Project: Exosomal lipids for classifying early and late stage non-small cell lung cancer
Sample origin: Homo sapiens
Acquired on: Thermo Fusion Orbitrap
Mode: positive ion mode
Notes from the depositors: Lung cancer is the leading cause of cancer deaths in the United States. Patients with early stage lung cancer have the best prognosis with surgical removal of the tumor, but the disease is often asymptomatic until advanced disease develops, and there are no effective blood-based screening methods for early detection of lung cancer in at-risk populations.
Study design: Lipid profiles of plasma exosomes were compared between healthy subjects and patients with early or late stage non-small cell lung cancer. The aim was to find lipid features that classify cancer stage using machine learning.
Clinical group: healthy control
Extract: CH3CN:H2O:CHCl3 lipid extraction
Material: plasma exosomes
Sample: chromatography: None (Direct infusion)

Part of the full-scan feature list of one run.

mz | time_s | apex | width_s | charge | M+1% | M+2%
881.757 | 104 | 6.6e5 | 59 | - | - | -
667.622 | 104 | 5.7e5 | 113 | - | - | -
847.758 | 104 | 5.7e5 | 113 | - | - | -
855.741 | 104 | 3.8e5 | 113 | - | - | -
821.742 | 104 | 3.6e5 | 113 | - | - | -
808.585 | 104 | 3.3e5 | 113 | 1 | 56 | -
690.618 | 104 | 3.2e5 | 113 | - | - | -
536.165 | 104 | 3.1e5 | 113 | - | - | -
905.757 | 104 | 3.1e5 | 113 | - | - | -
671.574 | 104 | 3.1e5 | 113 | - | - | -
924.802 | 104 | 3.0e5 | 113 | - | - | -
334.178 | 104 | 2.8e5 | 113 | - | - | -
173.449 | 104 | 2.7e5 | 32 | - | - | -
877.726 | 104 | 2.7e5 | 113 | - | - | -
897.774 | 104 | 2.6e5 | 113 | - | - | -
904.824 | 104 | 2.4e5 | 113 | - | - | -
854.729 | 104 | 2.3e5 | 113 | - | - | -
388.128 | 104 | 2.3e5 | 113 | - | - | -
322.212 | 104 | 2.2e5 | 108 | - | - | -
504.280 | 104 | 2.2e5 | 113 | - | - | -
221.170 | 104 | 2.1e5 | 113 | - | - | -
827.710 | 104 | 1.9e5 | 108 | - | - | -
788.608 | 104 | 1.6e5 | 102 | - | - | -
670.468 | 104 | 1.6e5 | 113 | - | - | -
933.729 | 104 | 1.6e5 | 113 | - | - | -
804.551 | 104 | 1.6e5 | 113 | - | - | -
732.554 | 104 | 1.6e5 | 108 | - | - | -
402.212 | 104 | 1.5e5 | 113 | - | - | -
354.337 | 104 | 1.5e5 | 102 | - | - | -
752.623 | 104 | 1.4e5 | 108 | - | - | -
316.175 | 104 | 1.4e5 | 113 | - | - | -
506.325 | 104 | 1.3e5 | 108 | - | - | -
1344.933 | 104 | 1.3e5 | 102 | - | - | -
526.863 | 104 | 1.3e5 | 91 | - | - | -
670.510 | 104 | 1.2e5 | 54 | - | - | -
222.143 | 104 | 1.2e5 | 32 | - | - | -
337.329 | 104 | 1.1e5 | 27 | - | - | -
1219.092 | 104 | 1.1e5 | 70 | - | - | -
819.727 | 104 | 1.1e5 | 97 | - | - | -
394.754 | 104 | 1.0e5 | 27 | - | - | -
221.117 | 104 | 1.0e5 | 43 | - | - | -
618.360 | 104 | 9.6e4 | 43 | - | - | -
837.773 | 104 | 9.3e4 | 27 | - | - | -
659.411 | 109 | 1.2e5 | 113 | - | - | -
316.256 | 109 | 1.2e5 | 97 | - | - | -
279.159 | 109 | 1.2e5 | 108 | - | - | -
202.078 | 115 | 4.5e6 | 118 | - | - | -
226.951 | 115 | 6.6e5 | 108 | - | - | -
430.914 | 115 | 4.3e5 | 102 | - | - | -
498.901 | 115 | 4.3e5 | 102 | - | - | -
203.085 | 115 | 3.6e5 | 118 | - | - | -
372.101 | 115 | 2.6e5 | 125 | - | - | -
634.876 | 115 | 2.5e5 | 97 | - | - | -
420.885 | 115 | 1.4e5 | 86 | - | - | -
488.872 | 115 | 1.3e5 | 54 | - | - | -
329.243 | 115 | 9.5e4 | 91 | - | - | -
338.342 | 120 | 2.3e7 | 43 | - | - | -
874.786 | 120 | 3.4e6 | 59 | - | - | -
877.805 | 120 | 2.4e6 | 113 | - | - | -
786.601 | 120 | 1.2e6 | 70 | - | - | -
822.755 | 120 | 1.0e6 | 75 | - | - | -
437.193 | 120 | 7.1e5 | 113 | - | - | -
321.315 | 120 | 5.9e5 | 113 | 1 | 23 | -
882.760 | 120 | 4.3e5 | 113 | - | - | -
853.726 | 120 | 3.8e5 | 113 | - | - | -
880.745 | 120 | 3.5e5 | 113 | - | - | -
786.503 | 120 | 3.3e5 | 113 | - | - | -
583.377 | 120 | 3.2e5 | 113 | - | - | -
280.263 | 120 | 3.0e5 | 113 | - | - | -
246.206 | 120 | 3.0e5 | 113 | - | - | -
419.775 | 120 | 3.0e5 | 113 | - | - | -
304.261 | 120 | 2.4e5 | 113 | - | - | -
825.774 | 120 | 2.3e5 | 113 | - | - | -
503.887 | 120 | 2.3e5 | 113 | - | - | -
871.758 | 120 | 2.1e5 | 113 | - | - | -
852.801 | 120 | 1.9e5 | 113 | - | - | -
903.741 | 120 | 1.8e5 | 113 | - | - | -
332.292 | 120 | 1.8e5 | 108 | - | - | -
408.308 | 120 | 1.5e5 | 108 | - | - | -
703.575 | 120 | 1.4e5 | 113 | - | - | -
517.903 | 120 | 1.4e5 | 86 | - | - | -
1194.818 | 120 | 1.4e5 | 113 | 1 | 98 | -
684.203 | 120 | 1.3e5 | 108 | - | - | -
537.535 | 120 | 1.3e5 | 113 | - | - | -
825.694 | 120 | 1.3e5 | 113 | - | - | -
446.238 | 120 | 1.3e5 | 113 | - | - | -
774.528 | 120 | 1.0e5 | 43 | - | - | -
618.379 | 120 | 8.8e4 | 48 | - | - | -
360.324 | 125 | 3.0e6 | 113 | 1 | 24 | -
697.658 | 125 | 5.5e5 | 108 | 1 | 53 | -
996.600 | 125 | 2.7e5 | 113 | - | - | -
641.596 | 125 | 1.4e5 | 102 | - | - | -
318.216 | 125 | 1.3e5 | 108 | - | - | -
972.757 | 125 | 1.2e5 | 97 | - | - | -
1096.691 | 125 | 8.7e4 | 48 | - | - | -
491.796 | 136 | 1.1e5 | 38 | - | - | -
362.926 | 142 | 2.9e5 | 108 | - | - | -
438.197 | 142 | 1.8e5 | 113 | - | - | -
306.277 | 142 | 9.3e4 | 43 | - | - | -
673.661 | 142 | 8.7e4 | 32 | - | - | -
566.889 | 147 | 3.5e5 | 97 | - | - | -
448.233 | 147 | 1.2e5 | 113 | - | - | -
624.847 | 147 | 1.0e5 | 86 | - | - | -
874.786 | 152 | 3.4e6 | 43 | 1 | 59 | -
432.238 | 152 | 3.2e6 | 113 | - | - | -
675.676 | 152 | 2.3e6 | 108 | - | - | -
1000.788 | 152 | 1.8e6 | 113 | 1 | 70 | 23
256.263 | 152 | 1.4e6 | 113 | - | - | -
416.215 | 152 | 1.3e6 | 119 | - | - | -
355.368 | 152 | 1.2e6 | 113 | 1 | 23 | -
900.801 | 152 | 1.1e6 | 48 | 1 | 68 | -
784.585 | 152 | 8.4e5 | 113 | 1 | 43 | -
873.774 | 152 | 7.4e5 | 113 | - | - | -
754.617 | 152 | 6.7e5 | 113 | - | - | -
878.808 | 152 | 6.6e5 | 113 | - | - | -
881.757 | 152 | 6.3e5 | 54 | - | - | -
643.417 | 152 | 5.1e5 | 113 | - | - | -
336.326 | 152 | 5.0e5 | 113 | - | - | -
340.357 | 152 | 4.6e5 | 113 | - | - | -
366.373 | 152 | 4.5e5 | 113 | 1 | 25 | -
505.322 | 152 | 4.2e5 | 113 | - | - | -
332.280 | 152 | 3.7e5 | 113 | - | - | -
1094.684 | 152 | 3.5e5 | 113 | 1 | 74 | -
1342.927 | 152 | 3.3e5 | 113 | - | - | -
445.120 | 152 | 3.2e5 | 113 | - | - | -
312.326 | 152 | 2.8e5 | 113 | - | - | -
616.463 | 152 | 2.7e5 | 113 | - | - | -
417.231 | 152 | 2.6e5 | 113 | - | - | -
844.739 | 152 | 2.6e5 | 113 | - | - | -
442.791 | 152 | 2.3e5 | 113 | - | - | -
620.617 | 152 | 2.3e5 | 113 | - | - | -
677.683 | 152 | 2.3e5 | 108 | - | - | -
716.401 | 152 | 2.1e5 | 113 | - | - | -
565.567 | 152 | 2.0e5 | 113 | - | - | -
752.546 | 152 | 1.9e5 | 113 | - | - | -
660.489 | 152 | 1.8e5 | 113 | - | - | -
878.729 | 152 | 1.7e5 | 108 | - | - | -
370.355 | 152 | 1.6e5 | 113 | - | - | -
946.741 | 152 | 1.6e5 | 119 | - | - | -
723.661 | 152 | 1.5e5 | 102 | - | - | -
906.760 | 152 | 1.5e5 | 119 | - | - | -
622.633 | 152 | 1.4e5 | 97 | - | - | -
648.648 | 152 | 1.4e5 | 97 | - | - | -
758.222 | 152 | 1.3e5 | 102 | - | - | -
617.598 | 152 | 1.2e5 | 54 | - | - | -
277.180 | 152 | 1.1e5 | 125 | - | - | -
537.165 | 152 | 1.1e5 | 91 | - | - | -
491.268 | 152 | 9.7e4 | 48 | - | - | -
286.274 | 158 | 1.1e6 | 119 | - | - | -
714.425 | 158 | 6.0e5 | 113 | - | - | -
593.598 | 158 | 3.4e5 | 108 | - | - | -
441.332 | 158 | 3.2e5 | 119 | - | - | -
529.399 | 158 | 2.8e5 | 113 | - | - | -
583.879 | 158 | 2.7e5 | 113 | - | - | -
930.848 | 158 | 2.1e5 | 113 | - | - | -
856.745 | 158 | 2.0e5 | 113 | - | - | -
196.105 | 158 | 1.9e5 | 48 | - | - | -
586.378 | 158 | 1.9e5 | 113 | - | - | -
669.637 | 158 | 1.9e5 | 113 | - | - | -
318.218 | 158 | 1.7e5 | 113 | - | - | -
610.329 | 158 | 1.7e5 | 91 | - | - | -
286.310 | 158 | 1.6e5 | 113 | - | - | -
860.770 | 158 | 1.5e5 | 113 | - | - | -
925.805 | 158 | 1.5e5 | 113 | - | - | -
784.576 | 158 | 1.5e5 | 91 | - | - | -
787.506 | 158 | 1.5e5 | 113 | - | - | -
668.625 | 158 | 1.3e5 | 108 | - | - | -
556.860 | 158 | 1.3e5 | 86 | - | - | -
350.207 | 158 | 1.1e5 | 75 | - | - | -
660.426 | 158 | 1.1e5 | 43 | - | - | -
429.260 | 158 | 1.0e5 | 91 | - | - | -
548.504 | 158 | 8.8e4 | 48 | - | - | -
393.755 | 163 | 2.8e5 | 113 | 2 | 61 | -
599.397 | 163 | 2.4e5 | 113 | - | - | -
294.939 | 163 | 1.6e5 | 97 | - | - | -
384.311 | 163 | 1.2e5 | 43 | - | - | -
810.557 | 163 | 1.1e5 | 38 | - | - | -
577.519 | 163 | 9.9e4 | 54 | - | - | -
487.365 | 163 | 9.6e4 | 48 | - | - | -
357.215 | 168 | 2.7e5 | 119 | 2 | 44 | -
173.449 | 168 | 2.5e5 | 43 | - | - | -
812.616 | 168 | 2.2e5 | 75 | - | - | -
345.238 | 168 | 2.0e5 | 113 | - | - | -
702.863 | 168 | 1.9e5 | 86 | - | - | -
373.098 | 168 | 1.8e5 | 113 | - | - | -
702.651 | 168 | 1.6e5 | 108 | - | - | -
755.620 | 168 | 1.4e5 | 113 | - | - | -
376.313 | 168 | 1.3e5 | 113 | - | - | -
230.175 | 168 | 1.2e5 | 113 | - | - | -
256.300 | 168 | 1.1e5 | 38 | - | - | -
627.385 | 168 | 9.0e4 | 59 | - | - | -
680.480 | 174 | 1.5e7 | 113 | 1 | 45 | -
316.212 | 174 | 1.4e7 | 59 | 1 | 17 | -
599.390 | 174 | 7.8e6 | 113 | 1 | 34 | 5
663.454 | 174 | 7.0e6 | 119 | 1 | 46 | -
339.345 | 174 | 6.2e6 | 113 | 1 | 10 | -
415.212 | 174 | 5.4e6 | 113 | - | - | -
202.180 | 174 | 4.0e6 | 119 | 1 | 11 | -
876.802 | 174 | 4.0e6 | 113 | - | - | -
219.174 | 174 | 3.7e6 | 108 | 1 | 16 | -
